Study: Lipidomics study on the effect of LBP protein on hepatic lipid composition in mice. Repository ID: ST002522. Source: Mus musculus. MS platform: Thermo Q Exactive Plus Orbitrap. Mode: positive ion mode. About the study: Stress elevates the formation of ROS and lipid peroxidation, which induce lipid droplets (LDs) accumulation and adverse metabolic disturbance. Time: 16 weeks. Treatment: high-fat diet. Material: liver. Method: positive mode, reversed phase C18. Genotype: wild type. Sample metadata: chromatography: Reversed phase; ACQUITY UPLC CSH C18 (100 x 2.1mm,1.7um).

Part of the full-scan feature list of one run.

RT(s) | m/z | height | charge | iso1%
681 | 1576.230 | 5.7e5 | - | -
681 | 800.111 | 5.7e5 | - | -
681 | 872.570 | 5.4e5 | 1 | 56
681 | 946.577 | 5.3e5 | 1 | 78
681 | 864.650 | 5.1e5 | 1 | 66
681 | 846.673 | 4.4e5 | - | -
681 | 895.579 | 4.3e5 | 1 | 63
681 | 888.544 | 4.1e5 | 1 | 39
681 | 202.647 | 4.0e5 | - | -
681 | 1454.129 | 3.4e5 | - | -
681 | 832.655 | 2.9e5 | - | -
681 | 730.579 | 2.9e5 | - | -
681 | 894.565 | 2.8e5 | - | -
681 | 940.560 | 2.8e5 | 1 | 68
681 | 930.551 | 2.7e5 | 1 | 68
681 | 413.787 | 2.4e5 | 2 | 69
681 | 908.573 | 2.3e5 | - | -
681 | 202.898 | 1.9e5 | - | -
681 | 1008.548 | 1.9e5 | - | -
681 | 917.598 | 1.4e5 | - | -
681 | 1169.746 | 1.3e5 | - | -
681 | 843.590 | 1.3e5 | - | -
681 | 201.113 | 1.2e5 | - | -
681 | 537.169 | 1.1e5 | - | -
681 | 268.200 | 1.1e5 | - | -
681 | 886.636 | 9.3e4 | - | -
681 | 265.254 | 8.6e4 | - | -
681 | 304.177 | 8.2e4 | - | -
681 | 299.187 | 7.7e4 | - | -
683 | 860.618 | 1.3e6 | 1 | 57
683 | 818.569 | 1.1e6 | 1 | 38
683 | 686.575 | 6.1e5 | - | -
683 | 728.562 | 5.5e5 | 1 | 40
683 | 820.584 | 4.6e5 | 1 | 49
683 | 692.535 | 3.0e5 | - | -
683 | 956.532 | 2.7e5 | - | -
683 | 301.548 | 2.7e5 | - | -
683 | 876.588 | 2.1e5 | - | -
683 | 780.555 | 2.0e5 | - | -
683 | 960.496 | 1.9e5 | - | -
